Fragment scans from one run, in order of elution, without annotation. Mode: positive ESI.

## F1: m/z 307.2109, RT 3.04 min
307.209 : 100 | 137.010 : 59 | 171.014 : 47 | 305.170 : 43 | 121.015 : 39 | 155.014 : 19 | 153.003 : 17 | 193.099 : 13 | 223.108 : 12 | 267.198 : 12 | 233.123 : 11 | 154.986 : 11 | 134.009 : 10 | 140.056 : 10 | 159.115 : 9 | 246.045 : 9 | 280.071 : 9 | 285.081 : 9

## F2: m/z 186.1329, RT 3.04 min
163.115 : 100 | 181.125 : 29 | 145.102 : 25 | 127.093 : 22 | 186.132 : 17 | 77.004 : 16 | 107.053 : 10 | 93.036 : 8 | 128.095 : 7 | 95.015 : 7 | 79.023 : 6 | 181.949 : 6 | 75.026 : 6 | 121.070 : 6 | 167.104 : 6 | 164.116 : 6 | 166.945 : 6 | 145.931 : 5

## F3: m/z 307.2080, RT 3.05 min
307.212 : 100 | 171.014 : 32 | 153.000 : 27 | 155.016 : 20 | 121.016 : 18 | 137.008 : 15 | 223.120 : 15 | 122.010 : 13 | 262.004 : 11 | 284.070 : 10 | 289.215 : 9 | 95.086 : 8 | 273.042 : 8 | 268.009 : 8 | 305.137 : 8 | 77.003 : 7 | 113.063 : 7 | 156.999 : 7

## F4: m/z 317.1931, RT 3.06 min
317.192 : 100 | 173.133 : 18 | 293.146 : 15 | 184.961 : 12 | 124.084 : 12 | 186.039 : 11 | 189.125 : 11 | 123.038 : 10 | 294.906 : 10 | 135.080 : 10 | 133.089 : 9 | 151.092 : 9 | 240.239 : 9 | 153.056 : 8 | 250.241 : 8 | 136.085 : 8 | 247.069 : 8 | 197.123 : 8

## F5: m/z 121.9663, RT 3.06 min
121.965 : 100 | 95.012 : 6 | 100.958 : 6 | 111.970 : 5 | 93.070 : 5 | 101.035 : 5 | 79.053 : 4

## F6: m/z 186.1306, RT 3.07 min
163.114 : 100 | 186.129 : 22 | 181.124 : 16 | 145.106 : 16 | 127.096 : 11 | 75.027 : 8 | 164.109 : 5 | 167.108 : 4 | 77.003 : 4 | 145.951 : 4 | 93.034 : 3 | 94.040 : 3 | 179.033 : 3 | 163.945 : 3 | 172.077 : 3 | 89.040 : 3 | 146.105 : 3 | 167.149 : 2

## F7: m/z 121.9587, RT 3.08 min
98.952 : 100 | 100.947 : 89 | 109.944 : 69 | 113.954 : 66 | 82.012 : 54

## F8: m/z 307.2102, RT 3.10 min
307.214 : 100 | 171.016 : 44 | 137.005 : 27 | 305.154 : 23 | 121.012 : 18 | 223.117 : 14 | 154.095 : 12 | 227.204 : 12 | 172.021 : 12 | 239.113 : 12 | 251.203 : 11 | 153.004 : 10 | 197.137 : 10 | 237.025 : 10 | 299.970 : 9 | 95.082 : 9 | 227.106 : 9 | 289.189 : 9

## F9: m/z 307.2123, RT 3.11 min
307.212 : 100 | 153.004 : 50 | 137.008 : 37 | 121.012 : 32 | 223.118 : 32 | 305.156 : 24 | 171.013 : 22 | 81.071 : 22 | 155.018 : 21 | 239.107 : 21 | 291.191 : 20 | 263.127 : 15 | 289.186 : 14 | 219.089 : 13 | 158.052 : 10 | 159.065 : 10 | 291.152 : 10 | 257.055 : 10

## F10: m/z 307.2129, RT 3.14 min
307.213 : 100 | 223.117 : 21 | 171.014 : 15 | 137.010 : 13 | 121.016 : 12 | 155.021 : 12 | 153.005 : 11 | 224.120 : 9 | 77.005 : 8 | 137.095 : 7 | 239.113 : 7 | 305.166 : 6 | 238.058 : 5 | 289.198 : 5 | 157.001 : 5 | 271.165 : 5 | 173.126 : 5 | 243.146 : 5

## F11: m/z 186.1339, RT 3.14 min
163.115 : 100 | 181.124 : 23 | 145.105 : 23 | 186.130 : 20 | 127.093 : 15 | 164.117 : 14 | 75.027 : 10 | 95.015 : 5 | 121.065 : 5 | 182.133 : 5 | 79.022 : 4 | 135.085 : 4 | 107.052 : 4 | 167.109 : 4 | 83.082 : 3 | 169.105 : 3 | 77.007 : 3 | 118.027 : 3

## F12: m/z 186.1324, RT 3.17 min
163.114 : 100 | 181.126 : 27 | 145.106 : 17 | 127.095 : 17 | 93.036 : 11 | 186.131 : 10 | 164.115 : 9 | 75.026 : 9 | 115.056 : 4 | 99.063 : 4 | 81.071 : 4 | 89.041 : 3 | 79.020 : 3 | 182.132 : 3 | 128.100 : 3 | 83.087 : 3 | 183.122 : 3 | 153.058 : 3

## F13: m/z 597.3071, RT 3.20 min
597.310 : 100 | 410.209 : 3 | 477.530 : 3 | 333.820 : 3 | 577.340 : 3 | 463.163 : 3 | 487.115 : 3 | 595.385 : 3 | 184.982 : 3 | 518.949 : 3 | 133.084 : 3 | 255.084 : 3 | 595.229 : 3 | 253.140 : 3 | 271.738 : 3 | 551.292 : 3 | 593.852 : 3 | 594.350 : 3

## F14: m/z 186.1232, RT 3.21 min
163.115 : 100 | 181.125 : 36 | 145.104 : 25 | 164.116 : 11 | 127.095 : 10 | 75.027 : 9 | 107.053 : 8 | 93.038 : 5 | 181.947 : 4 | 182.132 : 4 | 79.020 : 3 | 128.953 : 3 | 89.041 : 3 | 167.109 : 3 | 85.065 : 2 | 128.096 : 2 | 165.126 : 2 | 143.044 : 2

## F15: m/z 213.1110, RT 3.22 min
213.111 : 100 | 191.092 : 18 | 145.042 : 17 | 200.095 : 14 | 167.117 : 13 | 190.964 : 8 | 203.890 : 8 | 132.961 : 8 | 195.132 : 8 | 77.004 : 8 | 107.084 : 7 | 149.936 : 7 | 133.084 : 7 | 203.940 : 7 | 133.100 : 7 | 137.097 : 7 | 147.026 : 7 | 183.142 : 6

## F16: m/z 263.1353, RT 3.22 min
200.100 : 100 | 261.133 : 19 | 241.107 : 15 | 85.029 : 13 | 187.084 : 12 | 191.097 : 12 | 166.015 : 12 | 125.999 : 12 | 99.080 : 9 | 124.998 : 9 | 192.181 : 9 | 159.053 : 9 | 199.143 : 9 | 201.060 : 9 | 173.131 : 8 | 167.057 : 8 | 120.978 : 8 | 158.053 : 8

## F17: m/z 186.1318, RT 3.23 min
163.114 : 100 | 145.104 : 39 | 181.125 : 34 | 186.132 : 26 | 127.094 : 16 | 164.115 : 11 | 107.051 : 9 | 75.025 : 9 | 79.024 : 7 | 128.099 : 6 | 182.128 : 6 | 167.100 : 5 | 93.037 : 5 | 165.120 : 5 | 114.034 : 4 | 95.018 : 4 | 124.086 : 4 | 181.951 : 4

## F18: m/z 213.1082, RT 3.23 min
213.111 : 100 | 195.133 : 17 | 127.036 : 7 | 162.017 : 7 | 197.097 : 7 | 125.986 : 6 | 154.092 : 5 | 158.049 : 5 | 83.047 : 5 | 145.041 : 5 | 117.035 : 4 | 155.106 : 4 | 168.979 : 4 | 157.064 : 4 | 195.106 : 4 | 111.044 : 4 | 135.085 : 4 | 147.940 : 4

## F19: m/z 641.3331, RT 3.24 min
641.338 : 100 | 602.024 : 4 | 620.364 : 3 | 499.103 : 2 | 638.385 : 2 | 598.984 : 2 | 474.551 : 2 | 262.078 : 2 | 543.134 : 2 | 311.147 : 2 | 178.010 : 2 | 245.094 : 2 | 336.040 : 2 | 433.266 : 2 | 289.077 : 2 | 325.052 : 2 | 373.140 : 2 | 584.263 : 2

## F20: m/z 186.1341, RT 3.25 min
163.115 : 100 | 181.125 : 34 | 145.104 : 27 | 127.093 : 17 | 186.131 : 14 | 164.115 : 12 | 75.028 : 10 | 107.052 : 10 | 76.028 : 6 | 146.116 : 6 | 93.036 : 5 | 125.062 : 5 | 168.111 : 4 | 158.915 : 3 | 107.084 : 3 | 77.003 : 3 | 181.948 : 3 | 182.126 : 3

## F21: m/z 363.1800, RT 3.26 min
363.179 : 100 | 361.169 : 15 | 181.092 : 12 | 259.081 : 11 | 209.114 : 10 | 261.101 : 9 | 156.076 : 9 | 356.753 : 9 | 221.126 : 9 | 186.971 : 9 | 343.194 : 9 | 207.029 : 8 | 319.700 : 8 | 99.115 : 8 | 133.081 : 8 | 308.198 : 8 | 121.094 : 7 | 266.069 : 7

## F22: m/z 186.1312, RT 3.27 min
163.115 : 100 | 145.103 : 44 | 181.127 : 32 | 186.129 : 26 | 127.094 : 20 | 164.116 : 12 | 75.027 : 7 | 182.125 : 6 | 107.053 : 6 | 79.020 : 5 | 93.033 : 4 | 167.108 : 4 | 161.109 : 3 | 105.935 : 3 | 179.979 : 3 | 161.948 : 3 | 133.068 : 2 | 159.966 : 2

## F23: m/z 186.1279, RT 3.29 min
163.115 : 100 | 181.126 : 36 | 145.104 : 27 | 186.131 : 26 | 127.094 : 16 | 93.036 : 11 | 107.051 : 6 | 164.117 : 6 | 99.062 : 5 | 79.022 : 5 | 75.026 : 4 | 89.042 : 3 | 77.006 : 3 | 103.062 : 2 | 176.060 : 2 | 95.016 : 2 | 162.906 : 2 | 144.999 : 2

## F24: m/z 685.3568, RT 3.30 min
685.363 : 100 | 681.443 : 4 | 339.083 : 4 | 537.829 : 4 | 267.971 : 3 | 543.287 : 3 | 423.209 : 3 | 683.205 : 3 | 389.214 : 3 | 639.347 : 3 | 539.065 : 3 | 365.108 : 3 | 662.822 : 3 | 139.086 : 3 | 499.265 : 3 | 683.397 : 3 | 496.676 : 2 | 593.211 : 2

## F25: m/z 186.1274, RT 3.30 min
163.115 : 100 | 186.129 : 19 | 181.125 : 17 | 145.103 : 14 | 127.094 : 8 | 75.026 : 8 | 99.062 : 5 | 146.107 : 4 | 164.114 : 4 | 107.051 : 4 | 167.108 : 4 | 121.068 : 4 | 77.005 : 3 | 117.053 : 3 | 89.044 : 3 | 111.045 : 2 | 161.096 : 2 | 176.089 : 2

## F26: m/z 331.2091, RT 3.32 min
331.208 : 100 | 307.215 : 21 | 171.014 : 13 | 155.019 : 13 | 137.008 : 11 | 153.003 : 11 | 308.214 : 10 | 239.115 : 9 | 223.116 : 6 | 212.117 : 6 | 224.123 : 6 | 225.024 : 5 | 315.881 : 5 | 294.006 : 5 | 183.012 : 5 | 275.333 : 4 | 148.130 : 4 | 225.940 : 4

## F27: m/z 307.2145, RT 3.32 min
307.210 : 100 | 171.014 : 49 | 223.120 : 35 | 137.008 : 28 | 153.002 : 25 | 121.014 : 21 | 155.019 : 18 | 239.113 : 12 | 224.124 : 9 | 117.092 : 8 | 118.999 : 7 | 205.103 : 6 | 305.137 : 6 | 290.192 : 5 | 183.099 : 5 | 181.123 : 5 | 241.124 : 5 | 173.013 : 5

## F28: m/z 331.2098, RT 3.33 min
331.210 : 100 | 307.215 : 14 | 171.012 : 10 | 239.113 : 7 | 153.003 : 7 | 308.216 : 7 | 329.196 : 5 | 240.113 : 4 | 137.009 : 4 | 155.016 : 3 | 223.114 : 3 | 121.011 : 3 | 191.182 : 3 | 125.023 : 3 | 229.083 : 2 | 173.010 : 2 | 172.019 : 2 | 297.177 : 2

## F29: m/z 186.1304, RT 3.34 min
163.116 : 100 | 181.123 : 31 | 145.105 : 17 | 186.131 : 14 | 127.093 : 10 | 75.027 : 7 | 95.015 : 6 | 164.117 : 6 | 93.037 : 5 | 79.017 : 4 | 107.054 : 3 | 107.093 : 3 | 163.078 : 3 | 181.948 : 3 | 182.130 : 3 | 177.136 : 2 | 145.077 : 2 | 121.096 : 2

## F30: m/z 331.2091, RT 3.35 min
331.209 : 100 | 307.214 : 17 | 329.196 : 9 | 171.015 : 8 | 153.003 : 3 | 223.118 : 3 | 308.216 : 3 | 221.094 : 3 | 137.012 : 2 | 293.209 : 2 | 121.014 : 2 | 329.234 : 2 | 311.676 : 1 | 178.022 : 1 | 299.055 : 1 | 155.017 : 1 | 97.065 : 1 | 315.140 : 1

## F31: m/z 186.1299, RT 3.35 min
163.115 : 100 | 181.125 : 37 | 127.094 : 23 | 186.131 : 22 | 145.103 : 22 | 75.026 : 13 | 107.050 : 5 | 164.116 : 5 | 182.129 : 5 | 93.036 : 5 | 77.004 : 4 | 181.951 : 4 | 161.099 : 3 | 111.048 : 3 | 83.084 : 3 | 143.088 : 3 | 161.180 : 3 | 79.021 : 2

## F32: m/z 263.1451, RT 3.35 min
200.100 : 100 | 191.091 : 17 | 116.004 : 10 | 182.091 : 10 | 156.994 : 10 | 232.152 : 8 | 230.966 : 7 | 237.092 : 7 | 149.046 : 7 | 189.071 : 7 | 191.235 : 7 | 191.212 : 6 | 230.079 : 6 | 201.062 : 6 | 196.959 : 6 | 247.174 : 6 | 159.052 : 5 | 166.948 : 5

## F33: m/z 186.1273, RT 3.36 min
163.114 : 100 | 181.126 : 41 | 145.103 : 26 | 186.130 : 20 | 127.093 : 12 | 164.117 : 10 | 75.027 : 9 | 107.053 : 5 | 93.038 : 5 | 95.014 : 4 | 107.086 : 4 | 182.130 : 4 | 79.021 : 3 | 99.062 : 3 | 121.070 : 2 | 161.134 : 2 | 181.950 : 2 | 163.939 : 2

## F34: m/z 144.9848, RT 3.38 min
121.966 : 100 | 144.982 : 24 | 131.961 : 18 | 123.965 : 4 | 122.970 : 3 | 118.087 : 2 | 107.053 : 1

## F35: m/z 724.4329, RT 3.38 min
724.440 : 100 | 701.959 : 46 | 707.415 : 22 | 641.003 : 15 | 575.037 : 14 | 301.184 : 13 | 698.312 : 12 | 145.048 : 11 | 469.420 : 11 | 703.971 : 11 | 243.065 : 11 | 562.005 : 11 | 125.064 : 10 | 296.914 : 10 | 348.022 : 10 | 87.041 : 10 | 411.221 : 10 | 467.456 : 10

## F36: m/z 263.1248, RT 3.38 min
200.100 : 100 | 263.127 : 42 | 237.043 : 11 | 149.053 : 11 | 172.995 : 10 | 157.123 : 10 | 246.076 : 10 | 143.952 : 9 | 219.094 : 9 | 221.103 : 9 | 126.009 : 9 | 241.062 : 8 | 159.048 : 8 | 192.094 : 8 | 159.029 : 7 | 191.099 : 7 | 116.004 : 7 | 188.051 : 7

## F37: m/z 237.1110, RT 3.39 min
237.112 : 100 | 210.000 : 11 | 212.031 : 11 | 195.120 : 9 | 188.043 : 9 | 76.926 : 8 | 145.097 : 8 | 233.928 : 8 | 166.872 : 8 | 109.058 : 7 | 160.059 : 7 | 147.081 : 7 | 226.959 : 7 | 233.102 : 7 | 145.015 : 7 | 121.119 : 6 | 179.145 : 6 | 136.929 : 6

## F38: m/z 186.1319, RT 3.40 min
163.115 : 100 | 181.127 : 32 | 145.105 : 28 | 186.131 : 26 | 127.092 : 23 | 75.026 : 12 | 164.117 : 10 | 107.052 : 9 | 79.022 : 8 | 93.037 : 7 | 89.043 : 5 | 164.982 : 4 | 182.122 : 3 | 146.108 : 3 | 135.036 : 3 | 128.096 : 3 | 144.952 : 3 | 103.056 : 2

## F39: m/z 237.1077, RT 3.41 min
237.110 : 100 | 228.101 : 14 | 113.095 : 10 | 227.075 : 10 | 210.094 : 9 | 177.087 : 9 | 142.015 : 9 | 166.055 : 9 | 137.056 : 8 | 221.144 : 8 | 201.874 : 7 | 172.121 : 7 | 182.083 : 7 | 156.060 : 7 | 159.119 : 7 | 153.094 : 6 | 212.898 : 6 | 133.083 : 6

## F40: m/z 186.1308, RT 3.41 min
163.115 : 100 | 181.126 : 46 | 186.131 : 24 | 145.104 : 23 | 127.094 : 20 | 164.114 : 12 | 182.129 : 11 | 107.052 : 7 | 75.025 : 6 | 79.025 : 5 | 146.104 : 5 | 77.006 : 4 | 93.037 : 4 | 143.086 : 4 | 121.065 : 4 | 128.096 : 4 | 181.947 : 3 | 150.930 : 3

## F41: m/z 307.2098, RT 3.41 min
307.210 : 100 | 137.009 : 46 | 223.117 : 41 | 153.004 : 34 | 121.015 : 27 | 171.016 : 24 | 239.113 : 23 | 155.021 : 19 | 172.011 : 16 | 224.121 : 12 | 305.167 : 11 | 138.005 : 9 | 122.014 : 9 | 221.104 : 9 | 117.087 : 8 | 289.177 : 8 | 235.184 : 7 | 133.103 : 6

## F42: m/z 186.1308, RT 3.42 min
163.114 : 100 | 181.125 : 51 | 145.104 : 21 | 186.130 : 20 | 164.116 : 13 | 75.026 : 12 | 127.093 : 11 | 89.042 : 5 | 107.053 : 3 | 93.034 : 2 | 121.068 : 2 | 79.022 : 2 | 125.062 : 2 | 167.108 : 2 | 95.017 : 2 | 181.949 : 2 | 183.125 : 2 | 122.069 : 2

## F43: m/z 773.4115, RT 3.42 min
773.413 : 100 | 526.329 : 5 | 331.193 : 5 | 513.101 : 5 | 634.808 : 5 | 769.488 : 5 | 568.598 : 4 | 753.104 : 4 | 90.064 : 4 | 315.156 : 4 | 695.040 : 4 | 265.155 : 3 | 215.047 : 3 | 357.184 : 3 | 353.096 : 3 | 386.756 : 3 | 475.189 : 3 | 480.933 : 3

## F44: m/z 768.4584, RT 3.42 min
768.457 : 100 | 325.201 : 19 | 751.416 : 16 | 195.031 : 15 | 290.931 : 12 | 383.007 : 12 | 134.101 : 11 | 256.920 : 11 | 119.084 : 10 | 269.069 : 10 | 741.938 : 10 | 227.095 : 10 | 277.979 : 10 | 359.197 : 10 | 220.119 : 9 | 315.100 : 9 | 765.912 : 9 | 561.791 : 9

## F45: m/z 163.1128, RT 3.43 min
137.055 : 100 | 163.114 : 80 | 149.064 : 42 | 128.051 : 37 | 119.049 : 26 | 134.859 : 26 | 145.112 : 21 | 152.988 : 20 | 92.027 : 18 | 159.012 : 18 | 107.051 : 17 | 111.078 : 17 | 139.987 : 17 | 108.073 : 16 | 105.029 : 12 | 148.888 : 11

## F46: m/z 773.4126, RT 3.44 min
773.418 : 100 | 769.462 : 9 | 622.082 : 7 | 671.387 : 6 | 303.026 : 6 | 770.460 : 6 | 770.510 : 5 | 465.138 : 4 | 572.570 : 4 | 516.943 : 4 | 600.087 : 4 | 749.990 : 4 | 276.906 : 4 | 600.272 : 4 | 741.381 : 3 | 146.030 : 3 | 364.894 : 3 | 581.266 : 3

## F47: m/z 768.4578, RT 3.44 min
768.461 : 100 | 133.087 : 72 | 89.059 : 69 | 374.029 : 59 | 446.362 : 53 | 455.074 : 51 | 291.199 : 47 | 532.213 : 47 | 99.044 : 45 | 353.055 : 45 | 249.034 : 41 | 759.354 : 40 | 307.089 : 38 | 517.948 : 38 | 697.298 : 38 | 248.989 : 37 | 327.308 : 37 | 419.727 : 37

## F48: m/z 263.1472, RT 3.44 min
200.100 : 100 | 158.052 : 37 | 199.092 : 28 | 241.092 : 26 | 156.999 : 23 | 191.101 : 17 | 107.000 : 17 | 116.006 : 13 | 182.992 : 11 | 109.101 : 10 | 210.110 : 10 | 244.978 : 9 | 118.949 : 9 | 118.976 : 8 | 149.100 : 8 | 179.010 : 8 | 191.059 : 8 | 200.199 : 8

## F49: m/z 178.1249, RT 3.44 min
178.123 : 100 | 119.050 : 34 | 145.003 : 12 | 166.068 : 10 | 124.046 : 9 | 120.055 : 9 | 142.978 : 8 | 143.079 : 8 | 149.026 : 8 | 120.090 : 8 | 140.006 : 8 | 154.944 : 8 | 109.098 : 8 | 133.065 : 7 | 136.932 : 7 | 91.058 : 7 | 160.075 : 6 | 92.057 : 6

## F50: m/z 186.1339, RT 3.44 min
163.114 : 100 | 181.125 : 33 | 145.104 : 14 | 127.094 : 12 | 186.131 : 11 | 93.037 : 8 | 75.026 : 7 | 164.118 : 7 | 107.051 : 5 | 89.042 : 3 | 99.062 : 3 | 128.096 : 2 | 103.056 : 2 | 113.027 : 2 | 181.954 : 2 | 149.137 : 2 | 182.124 : 2 | 111.047 : 2

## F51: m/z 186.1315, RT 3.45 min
163.115 : 100 | 181.126 : 29 | 145.102 : 22 | 186.133 : 22 | 164.117 : 15 | 127.094 : 15 | 107.052 : 9 | 77.007 : 7 | 79.021 : 6 | 93.038 : 6 | 75.025 : 4 | 146.108 : 3 | 182.126 : 3 | 99.058 : 2 | 135.083 : 2 | 162.999 : 2 | 111.047 : 2 | 128.097 : 2

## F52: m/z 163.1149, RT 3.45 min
163.115 : 100 | 149.062 : 68 | 137.056 : 44 | 145.102 : 27 | 128.051 : 23 | 110.044 : 18 | 140.055 : 18 | 133.972 : 17 | 81.071 : 16 | 95.008 : 14 | 149.136 : 14 | 160.075 : 14 | 142.058 : 13 | 152.063 : 13 | 127.091 : 12 | 121.967 : 11 | 138.057 : 11 | 134.982 : 10

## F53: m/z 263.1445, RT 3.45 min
200.099 : 100 | 158.053 : 46 | 263.147 : 26 | 191.098 : 24 | 237.085 : 13 | 116.006 : 12 | 179.052 : 12 | 153.002 : 12 | 240.929 : 10 | 175.193 : 10 | 168.062 : 10 | 241.084 : 9 | 106.998 : 9 | 117.004 : 9 | 135.114 : 9 | 194.102 : 9 | 249.029 : 9 | 198.051 : 9

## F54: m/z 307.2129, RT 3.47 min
307.212 : 100 | 137.009 : 64 | 223.119 : 57 | 153.003 : 57 | 171.015 : 40 | 121.013 : 26 | 239.114 : 13 | 155.019 : 13 | 173.010 : 11 | 172.014 : 10 | 289.206 : 10 | 224.118 : 9 | 273.198 : 9 | 178.846 : 8 | 205.108 : 8 | 290.201 : 7 | 233.108 : 7 | 305.172 : 7

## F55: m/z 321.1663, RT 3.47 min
321.168 : 100 | 319.149 : 18 | 295.856 : 7 | 231.149 : 6 | 283.159 : 6 | 149.094 : 6 | 219.955 : 6 | 235.967 : 6 | 153.069 : 5 | 186.037 : 5 | 248.064 : 5 | 312.126 : 5 | 116.988 : 5 | 242.117 : 5 | 212.948 : 5 | 266.149 : 5 | 173.129 : 5 | 303.053 : 5

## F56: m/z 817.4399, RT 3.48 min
817.443 : 100 | 813.502 : 10 | 242.983 : 7 | 723.084 : 7 | 301.067 : 6 | 307.104 : 6 | 546.995 : 6 | 814.502 : 6 | 799.052 : 6 | 641.790 : 6 | 631.844 : 5 | 726.185 : 5 | 89.060 : 5 | 549.328 : 5 | 755.613 : 5 | 165.840 : 5 | 201.045 : 5 | 166.083 : 5

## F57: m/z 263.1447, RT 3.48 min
200.099 : 100 | 158.053 : 34 | 149.044 : 26 | 263.141 : 20 | 209.107 : 19 | 191.099 : 16 | 221.152 : 13 | 91.053 : 12 | 231.066 : 12 | 219.951 : 11 | 232.931 : 11 | 151.117 : 11 | 123.992 : 11 | 194.088 : 11 | 105.991 : 10 | 125.009 : 10 | 120.976 : 9 | 121.017 : 9

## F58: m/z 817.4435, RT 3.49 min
817.443 : 100 | 193.085 : 12 | 358.253 : 9 | 751.059 : 9 | 814.333 : 9 | 467.124 : 9 | 176.103 : 9 | 591.557 : 8 | 547.089 : 8 | 606.702 : 8 | 223.151 : 8 | 813.497 : 8 | 195.139 : 7 | 444.175 : 7 | 654.410 : 7 | 809.873 : 7 | 497.717 : 7 | 644.005 : 7

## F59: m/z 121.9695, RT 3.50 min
121.966 : 100 | 99.946 : 14 | 79.055 : 8 | 105.065 : 6 | 75.027 : 6 | 97.948 : 4

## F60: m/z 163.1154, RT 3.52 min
163.116 : 100 | 137.055 : 97 | 151.065 : 41 | 140.057 : 39 | 122.058 : 35 | 135.051 : 35 | 146.106 : 33 | 81.072 : 32 | 105.071 : 30 | 149.065 : 30 | 128.052 : 29 | 101.954 : 28 | 128.093 : 27 | 160.068 : 27 | 95.086 : 26 | 75.026 : 22 | 141.007 : 20 | 145.102 : 20

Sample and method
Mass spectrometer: maXis
Study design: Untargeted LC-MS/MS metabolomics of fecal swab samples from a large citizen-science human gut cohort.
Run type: blank
Study: AmericanGut3K dataset
Repository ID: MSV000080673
